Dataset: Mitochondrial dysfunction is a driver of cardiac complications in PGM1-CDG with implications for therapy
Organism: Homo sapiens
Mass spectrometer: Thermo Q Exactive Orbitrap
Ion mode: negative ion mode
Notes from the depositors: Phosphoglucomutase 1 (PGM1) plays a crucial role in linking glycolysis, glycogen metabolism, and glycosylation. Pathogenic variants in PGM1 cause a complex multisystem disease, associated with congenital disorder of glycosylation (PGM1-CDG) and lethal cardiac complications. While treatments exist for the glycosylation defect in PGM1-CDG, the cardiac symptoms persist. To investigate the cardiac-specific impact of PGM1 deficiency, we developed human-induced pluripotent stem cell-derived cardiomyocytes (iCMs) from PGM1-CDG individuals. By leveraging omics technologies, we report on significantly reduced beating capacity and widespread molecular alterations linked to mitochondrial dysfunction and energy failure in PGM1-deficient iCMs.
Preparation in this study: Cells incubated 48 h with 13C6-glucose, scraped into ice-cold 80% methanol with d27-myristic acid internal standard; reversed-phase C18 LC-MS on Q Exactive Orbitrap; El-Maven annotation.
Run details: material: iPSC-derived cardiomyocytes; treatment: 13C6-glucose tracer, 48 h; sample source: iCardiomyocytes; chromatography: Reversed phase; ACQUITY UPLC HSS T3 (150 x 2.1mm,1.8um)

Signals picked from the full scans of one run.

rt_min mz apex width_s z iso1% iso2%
13.78 135.021 4.1e7 4 - - -
13.79 134.018 3.5e7 5 - - -
13.79 141.017 1.9e7 3 - - -
13.82 136.024 3.0e7 6 1 0 1
13.83 135.021 4.3e7 3 1 1 29
13.83 134.018 3.8e7 10 1 2 1
13.84 115.040 4.8e7 2 - - -
13.85 133.014 1.6e8 2 - - -
13.86 87.045 4.9e7 3 - - -
13.86 135.021 4.1e7 2 1 1 1
13.87 147.030 4.4e7 3 - - -
13.87 134.018 3.5e7 2 1 1 2
13.87 141.017 2.1e7 2 - - -
13.88 133.014 1.7e8 5 - - -
13.88 135.021 4.4e7 10 - - -
13.90 176.047 2.7e7 2 - - -
13.92 178.054 1.9e7 3 - - -
13.94 147.030 5.1e7 9 - - -
13.95 133.014 1.4e8 10 - - -
13.96 141.017 2.0e7 11 - - -
13.98 87.045 4.4e7 10 - - -
14.00 177.051 6.9e7 6 - - -
14.00 175.044 5.1e7 6 - - -
14.02 176.047 1.3e8 6 - - -
14.02 179.057 2.3e7 2 1 3 1
14.04 174.041 2.3e8 15 - - -
14.04 177.051 7.6e7 4 - - -
14.04 175.044 5.7e7 8 - - -
14.04 178.054 5.6e7 9 - - -
14.04 147.030 3.7e7 3 - - -
14.12 147.030 3.0e7 2 - - -
14.14 115.040 7.0e7 3 - - -
14.14 87.045 3.7e7 3 - - -
14.18 145.014 4.0e7 3 - - -
14.20 115.040 7.5e7 3 1 5 -
14.22 145.014 7.1e7 7 - - -
14.22 87.045 3.5e7 6 - - -
14.23 115.040 7.5e7 4 - - -
14.25 87.045 3.4e7 2 - - -
14.27 115.040 6.7e7 2 - - -
